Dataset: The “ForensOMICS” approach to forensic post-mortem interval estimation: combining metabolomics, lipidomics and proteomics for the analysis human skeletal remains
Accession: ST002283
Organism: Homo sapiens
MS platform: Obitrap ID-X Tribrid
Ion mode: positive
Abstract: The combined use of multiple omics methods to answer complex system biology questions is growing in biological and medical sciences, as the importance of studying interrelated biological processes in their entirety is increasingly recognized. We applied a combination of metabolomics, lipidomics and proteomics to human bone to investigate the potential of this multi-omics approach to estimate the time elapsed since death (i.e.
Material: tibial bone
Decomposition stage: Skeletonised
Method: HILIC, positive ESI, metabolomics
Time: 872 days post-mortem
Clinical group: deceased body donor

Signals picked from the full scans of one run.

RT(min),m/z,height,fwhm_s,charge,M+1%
6.70,757.031,5.5e4,5,-,-
6.70,713.007,5.4e4,5,-,-
6.70,428.213,5.3e4,7,-,-
6.70,468.388,5.0e4,20,-,-
6.70,945.648,4.9e4,10,-,-
6.70,598.084,4.8e4,7,-,-
6.70,186.955,4.6e4,6,-,-
6.70,828.513,4.3e4,5,-,-
6.70,614.482,4.1e4,24,-,-
6.70,272.123,4.0e4,6,-,-
6.70,735.021,4.0e4,17,-,-
6.71,184.132,5.1e4,6,-,-
6.73,159.149,1.2e5,5,-,-
6.73,522.773,5.5e4,6,-,-
6.73,430.264,5.1e4,2,-,-
6.74,472.796,1.3e5,8,-,-
6.74,173.460,1.2e5,5,-,-
6.74,496.814,6.5e4,40,-,-
6.74,412.783,5.6e4,21,-,-
6.74,539.717,4.0e4,5,-,-
6.75,344.145,5.8e4,6,-,-
6.75,607.762,5.1e4,7,-,-
6.75,469.360,4.4e4,10,-,-
6.76,245.160,1.4e5,4,-,-
6.76,160.133,5.6e4,8,-,-
6.76,179.117,4.2e4,13,-,-
6.79,549.265,4.0e5,5,1,33
6.79,137.070,3.3e5,6,1,8
6.79,712.328,2.2e5,5,1,42
6.79,211.082,7.4e4,5,-,-
6.79,144.101,4.9e4,6,-,-
6.80,160.108,1.4e5,5,-,-
6.80,114.066,7.0e4,6,-,-
6.84,515.210,3.4e5,6,1,23
6.84,538.286,1.6e5,5,1,29
6.84,269.112,7.3e4,5,-,-
6.84,475.218,5.8e4,5,-,-
6.84,537.192,5.7e4,6,-,-
6.84,985.448,4.6e4,4,1,61
6.84,673.495,4.4e4,9,-,-
6.84,572.932,3.9e4,18,-,-
6.85,259.201,9.6e4,4,-,-
6.85,173.463,7.9e4,7,-,-
6.85,776.485,7.6e4,5,-,-
6.85,546.139,6.6e4,6,-,-
6.85,592.145,5.2e4,6,-,-
6.86,172.133,1.5e5,6,-,-
6.87,453.784,5.1e5,31,-,-
6.87,410.787,1.8e5,12,-,-
6.87,451.814,6.0e4,4,-,-
6.87,214.154,4.8e4,4,-,-
6.87,277.215,4.6e4,54,-,-
6.87,130.122,4.2e4,6,-,-
6.89,127.072,5.4e4,5,-,-
6.90,519.776,4.9e4,14,-,-
6.92,428.797,8.6e4,10,-,-
6.93,139.987,1.4e5,29,-,-
6.93,132.101,1.0e5,6,-,-
6.93,493.817,5.7e4,33,-,-
6.93,145.954,4.8e4,6,-,-
6.93,430.793,4.0e4,25,-,-
6.94,161.969,6.3e4,30,-,-
6.95,188.128,1.3e5,9,-,-
6.95,141.958,6.0e4,7,-,-
6.97,203.102,1.1e5,5,-,-
6.98,288.166,6.4e4,5,-,-
6.99,173.462,8.8e4,3,-,-
6.99,636.444,5.0e4,12,-,-
7.01,172.133,8.6e4,5,-,-
7.02,197.139,1.3e5,6,-,-
7.02,132.113,5.9e4,5,-,-
7.02,155.081,4.1e4,7,-,-
7.03,178.143,1.6e5,5,-,-
7.05,492.815,3.3e5,39,-,-
7.05,470.810,2.6e5,39,-,-
7.05,512.821,2.6e5,33,1,15
7.05,489.805,2.5e5,31,-,-
7.05,469.799,1.8e5,43,-,-
7.05,473.798,4.4e4,28,-,-
7.06,487.810,5.6e4,27,-,-
7.06,297.216,4.5e4,5,-,-
7.07,330.165,4.4e5,6,1,17
7.07,312.154,8.6e4,5,-,-
7.07,488.821,7.0e4,34,-,-
7.07,144.076,6.7e4,5,-,-
7.07,352.147,4.3e4,6,-,-
7.08,145.097,3.8e5,30,1,9
7.08,184.985,3.1e5,37,-,-
7.08,143.958,1.4e5,21,-,-
7.08,186.980,1.1e5,24,-,-
7.08,140.995,1.0e5,37,-,-
7.08,301.887,8.0e4,13,-,-
7.08,240.180,7.8e4,3,-,-
7.08,308.886,7.2e4,4,-,-
7.08,377.315,6.8e4,4,-,-
7.08,454.786,6.5e4,18,-,-
7.08,280.867,5.2e4,20,-,-
7.08,464.633,5.0e4,5,-,-
7.08,142.991,4.8e4,36,-,-
7.08,375.223,4.7e4,4,-,-
7.08,629.969,4.5e4,4,-,-
7.08,673.495,4.2e4,10,2,45
7.08,430.263,4.2e4,5,-,-
7.08,147.112,4.0e4,6,-,-
7.08,479.642,3.9e4,8,-,-
7.12,924.137,4.1e4,15,-,-
7.13,190.049,4.5e5,5,1,12
7.14,173.460,2.0e5,2,-,-
7.14,468.815,7.1e4,5,-,-
7.14,217.154,4.2e4,5,-,-
7.14,583.074,4.1e4,19,-,-
7.17,589.758,4.3e4,17,-,-
7.18,570.711,2.3e5,40,-,-
7.20,814.574,1.2e5,2,-,-
7.20,538.343,8.1e4,3,-,-
7.20,245.185,7.0e4,5,-,-
7.20,651.482,5.7e4,10,2,52
7.20,872.541,5.3e4,3,-,-
7.20,369.176,5.1e4,10,-,-
7.20,524.708,4.9e4,4,-,-
7.20,629.469,4.8e4,14,-,-
7.20,729.590,4.1e4,3,-,-
7.23,587.737,1.1e5,27,-,-
7.23,638.698,8.8e4,3,-,-
7.23,141.983,7.8e4,9,-,-
7.23,113.070,7.6e4,5,-,-
7.25,145.097,2.6e5,5,-,-
7.25,385.342,5.6e4,6,-,-
7.25,680.803,4.7e4,5,-,-
7.26,363.300,9.8e4,4,-,-
7.26,708.443,4.2e4,3,-,-
7.26,270.107,4.0e4,5,-,-
7.28,173.459,1.9e5,3,-,-
7.28,735.294,5.7e4,5,-,-
7.28,766.222,4.7e4,3,-,-
7.29,306.891,1.2e5,59,-,-
7.29,145.133,6.6e4,5,-,-
7.29,181.025,4.7e4,3,-,-
7.30,427.813,1.3e5,6,-,-
7.30,687.638,7.7e4,13,-,-
7.30,568.715,5.7e4,13,-,-
7.30,349.183,4.3e4,6,-,-
7.30,571.713,4.1e4,13,-,-
7.30,527.714,4.1e4,3,-,-
7.30,118.086,2.6e5,28,-,-
7.30,173.139,1.8e5,3,-,-
7.30,330.165,1.3e5,5,-,-
7.30,160.133,6.9e4,4,-,-
7.30,277.120,5.9e4,2,-,-
7.30,697.437,5.4e4,22,-,-
7.30,178.122,4.8e4,18,-,-
7.30,393.209,4.6e4,9,-,-
7.30,224.127,4.4e4,5,-,-
7.30,568.398,4.4e4,18,-,-
7.30,230.174,4.1e4,6,-,-
7.31,312.154,5.1e4,5,-,-
7.34,603.161,5.6e4,5,-,-
7.37,595.307,8.1e4,6,-,-
7.38,141.077,2.1e5,4,-,-
7.38,572.231,1.3e5,6,1,26
7.38,173.103,7.1e4,7,-,-
7.38,885.447,6.1e4,3,1,53
7.39,329.149,3.1e5,5,1,19
7.40,553.019,4.1e4,13,-,-
7.43,146.117,8.0e4,9,-,-
7.43,136.086,4.7e4,5,-,-
7.43,476.213,4.0e4,4,-,-
7.44,741.463,6.3e4,3,-,-
7.44,158.117,5.4e4,8,-,-
7.44,129.102,5.4e4,7,-,-
7.44,661.082,4.3e4,9,-,-
7.46,385.244,5.0e4,4,-,-
7.46,656.528,4.3e4,62,-,-
7.46,636.444,4.0e4,8,-,-
7.47,504.337,5.1e4,9,-,-
7.48,145.133,1.4e5,5,-,-
7.49,199.107,3.0e5,5,1,14
7.50,159.123,2.3e5,6,-,-
7.50,328.232,1.3e5,25,-,-
7.50,582.291,1.1e5,4,1,42
7.50,284.206,9.3e4,21,-,-
7.50,511.326,6.9e4,12,-,-
7.50,653.412,6.5e4,4,-,-
7.50,176.127,5.9e4,5,-,-
7.50,673.495,5.6e4,10,-,-
7.50,568.734,5.3e4,3,-,-
7.50,864.036,5.1e4,5,-,-
7.50,923.635,4.9e4,6,-,-
7.50,651.984,4.6e4,6,-,-
7.50,307.969,4.4e4,6,-,-
7.50,437.235,4.4e4,18,-,-
7.50,481.261,4.2e4,13,-,-
7.50,506.392,4.0e4,6,-,-
7.50,762.049,3.9e4,5,-,-
7.52,124.052,4.3e4,5,-,-
7.52,142.062,8.6e4,6,-,-
7.52,673.997,4.8e4,7,-,-
7.52,200.139,4.3e4,4,-,-
7.52,466.409,4.2e4,6,-,-
7.53,215.138,4.2e5,5,1,9
7.53,756.031,1.8e5,3,-,-
7.53,372.259,1.2e5,24,-,-
7.53,836.085,1.1e5,10,-,-
7.53,534.051,1.1e5,3,-,-
7.53,416.285,1.1e5,13,-,-
7.53,563.067,1.1e5,12,-,-
7.53,550.417,9.5e4,3,-,-
7.53,533.339,9.3e4,5,-,-
7.53,460.311,9.0e4,8,-,-
7.53,493.649,8.8e4,3,-,-
7.53,901.622,8.5e4,5,-,-
7.53,123.059,7.9e4,6,-,-
7.53,563.736,7.9e4,3,-,-
7.53,695.509,7.7e4,6,-,-
7.53,949.721,7.4e4,4,-,-
7.53,721.505,7.3e4,13,-,-
7.53,814.573,7.2e4,6,-,-
7.53,594.945,6.8e4,5,-,-
7.53,585.443,6.7e4,5,-,-
7.53,607.958,6.6e4,5,-,-
7.53,697.438,6.2e4,3,-,-
7.53,508.456,5.9e4,8,-,-
7.53,458.227,5.7e4,4,-,-
7.53,739.535,5.4e4,3,2,65
7.53,708.509,5.3e4,10,-,-
7.53,690.994,5.0e4,6,-,-
7.53,480.425,4.9e4,12,-,-
7.53,422.383,4.9e4,22,-,-
7.53,651.454,4.7e4,9,-,-
7.53,921.688,4.6e4,6,-,-
7.53,880.614,4.4e4,3,-,-
7.53,640.737,4.4e4,14,-,-
7.53,783.560,4.3e4,10,-,-
7.53,563.428,4.2e4,2,-,-
7.53,924.139,4.2e4,4,-,-
7.53,536.402,4.2e4,10,-,-
7.53,695.435,4.1e4,7,-,-
7.53,378.357,4.0e4,12,-,-
7.54,141.958,5.5e4,3,-,-
7.55,173.461,1.2e5,3,-,-
7.55,274.150,8.6e4,4,-,-
7.57,735.294,1.1e5,5,1,42
7.57,758.369,6.8e4,5,1,54
7.57,132.101,4.9e4,5,-,-
7.58,766.223,4.8e4,5,-,-
7.60,173.459,1.7e5,5,-,-
7.60,142.086,4.6e4,6,-,-
7.61,164.128,1.3e5,5,-,-
7.63,509.333,1.4e5,3,-,-
7.63,717.521,5.9e4,3,-,-
7.63,182.984,4.5e4,5,-,-
7.63,722.507,4.3e4,16,-,-
7.63,761.547,4.2e4,7,2,71
7.64,152.056,1.1e5,6,-,-
7.66,128.107,5.8e4,5,-,-
7.68,115.086,5.9e4,6,-,-
7.69,185.128,5.8e4,5,-,-
7.69,248.148,4.4e4,6,-,-
7.70,384.187,3.6e5,5,1,18
7.70,313.150,3.5e5,5,1,14
7.70,358.208,1.1e5,5,-,-
7.70,335.132,1.0e5,5,-,-
7.70,429.245,9.8e4,4,-,-
7.70,367.161,7.3e4,5,-,-
7.70,498.218,3.9e4,5,-,-
7.71,406.169,1.6e5,6,1,20
7.71,256.176,4.4e4,4,-,-
7.73,160.133,4.9e5,4,1,7
7.73,572.231,4.1e5,4,1,30
7.73,595.307,3.0e5,4,1,31
7.73,371.203,1.3e5,5,-,-
7.73,475.218,5.3e4,4,-,-
7.73,231.170,4.8e4,4,-,-
7.73,199.107,4.6e4,5,-,-
7.74,145.097,2.6e5,31,-,-
7.74,603.160,1.0e5,4,-,-
7.74,594.213,9.9e4,4,1,30
7.74,166.086,9.4e4,5,-,-
7.75,235.118,6.0e4,4,-,-
7.77,667.328,7.0e4,4,-,-
7.78,217.002,1.1e5,5,-,-
7.78,284.990,6.4e4,6,-,-
7.78,441.197,6.3e4,3,-,-
7.78,622.103,6.2e4,2,-,-
7.78,481.261,5.2e4,7,-,-
7.78,636.444,4.6e4,10,-,-
7.78,263.008,4.5e4,4,-,-
7.78,568.733,4.4e4,4,-,-
7.78,334.972,4.1e4,5,-,-
7.79,100.075,1.1e5,5,-,-
7.79,297.191,5.7e4,4,-,-
7.79,288.076,5.2e4,3,-,-
7.79,101.059,3.0e5,5,1,9
7.80,349.183,4.1e4,11,-,-
7.81,131.117,2.0e5,6,-,-
7.82,173.461,1.2e5,3,-,-
7.84,288.191,7.5e4,4,-,-
7.84,430.264,4.4e4,6,-,-
7.87,739.534,4.1e4,3,2,79
7.88,313.150,7.1e4,6,-,-
7.88,942.469,5.3e4,4,-,-
7.89,240.133,4.7e4,4,-,-
7.90,216.159,1.5e5,5,1,15
7.91,230.186,1.4e5,4,-,-
7.91,400.186,5.1e4,4,-,-
7.93,340.047,1.5e5,5,-,-
7.93,711.068,1.4e5,4,-,-
7.93,287.043,9.5e4,5,-,-
7.93,717.059,8.5e4,4,-,-
7.93,342.044,6.8e4,5,-,-
7.93,554.056,6.0e4,3,1,34
7.93,177.043,4.9e4,4,-,-
7.93,290.001,4.5e4,5,-,-
7.94,713.065,1.7e5,4,1,11
7.94,285.046,1.5e5,4,-,-
7.94,283.049,9.3e4,5,-,-
7.94,336.052,8.9e4,4,-,-
7.94,709.071,8.1e4,4,-,-
7.94,446.053,6.5e4,4,-,-
7.94,499.056,6.4e4,3,-,-
7.94,391.053,5.7e4,4,-,-
7.94,501.053,4.7e4,3,-,-
7.94,147.076,4.4e4,5,-,-
7.94,497.059,4.2e4,3,-,-
7.94,174.956,3.9e4,8,-,-
7.95,338.049,1.8e5,4,-,-
7.95,444.056,6.9e4,4,-,-
7.95,393.050,5.7e4,4,-,-
7.95,448.050,4.8e4,4,-,-
7.95,143.081,4.6e4,5,-,-
7.95,179.040,4.5e4,5,-,-
7.95,553.057,4.3e4,2,-,-
7.95,345.002,4.1e4,5,-,-
7.96,343.005,5.3e4,5,-,-
7.97,159.124,4.8e5,4,1,7
7.97,150.112,2.8e5,5,1,9
7.99,126.055,2.3e5,25,-,-
7.99,189.086,6.6e4,5,-,-
7.99,130.049,4.8e4,4,-,-
8.00,229.154,9.0e4,6,-,-
8.00,263.138,5.1e4,5,-,-
8.00,708.510,4.2e4,5,-,-
8.01,145.097,2.7e5,10,1,8
8.01,328.232,7.5e4,7,-,-
8.01,175.057,5.3e4,4,-,-
8.02,241.963,5.9e4,4,-,-
8.02,244.971,4.7e4,4,-,-
8.04,358.055,1.9e5,3,-,-
8.04,251.992,1.0e5,4,-,-
8.04,255.000,7.7e4,4,-,-
8.04,240.180,4.6e4,6,-,-
8.05,380.037,1.0e5,3,-,-
8.05,295.956,9.0e4,3,-,-
8.05,276.982,4.7e4,3,-,-
8.05,363.943,4.5e4,2,-,-
8.07,311.930,5.7e4,2,-,-
8.08,355.137,4.3e4,4,-,-
8.08,112.895,6.3e4,11,-,-
8.08,264.844,4.2e4,3,-,-
8.09,453.209,2.8e5,3,1,21
8.09,409.183,2.4e5,10,1,29
8.09,541.261,1.6e5,11,1,24
8.09,141.958,1.3e5,4,-,-
8.09,131.117,1.1e5,2,-,-
8.09,226.023,9.8e4,3,-,-
8.09,790.474,9.8e4,3,2,55
8.09,768.461,8.7e4,9,2,106
8.09,190.911,8.4e4,10,-,-
8.09,669.945,8.2e4,11,2,79
8.09,713.971,7.9e4,10,2,87
8.09,182.985,7.7e4,4,-,-
8.09,969.646,7.2e4,2,-,-
8.09,735.984,7.0e4,10,2,94
8.09,732.433,6.6e4,3,2,67
8.09,604.407,6.4e4,6,-,-
8.09,925.620,6.3e4,2,-,-
8.09,393.946,6.3e4,3,-,-
8.09,559.879,6.1e4,3,-,-
8.09,802.021,6.1e4,3,2,70
8.09,677.942,5.5e4,3,2,92
8.09,730.373,5.5e4,3,-,-
8.09,834.501,5.4e4,3,2,97
8.09,426.821,5.1e4,2,-,-
8.09,633.916,5.0e4,4,2,66
8.09,721.968,4.4e4,10,2,49
8.09,752.386,4.4e4,9,2,97
8.09,699.955,4.3e4,12,-,-
8.09,805.417,4.3e4,7,-,-
8.09,578.340,4.1e4,7,-,-
8.10,365.157,2.2e5,10,1,18
8.10,254.160,2.0e5,4,-,-
8.10,497.235,1.9e5,11,-,-
8.10,585.287,1.5e5,3,1,27
8.10,724.435,1.4e5,2,2,47
8.10,243.995,1.4e5,5,-,-
8.10,409.920,1.3e5,6,-,-
8.10,321.130,1.3e5,10,1,20
8.10,233.078,1.2e5,9,-,-
8.10,277.104,1.2e5,9,-,-
8.10,658.396,1.1e5,3,2,90
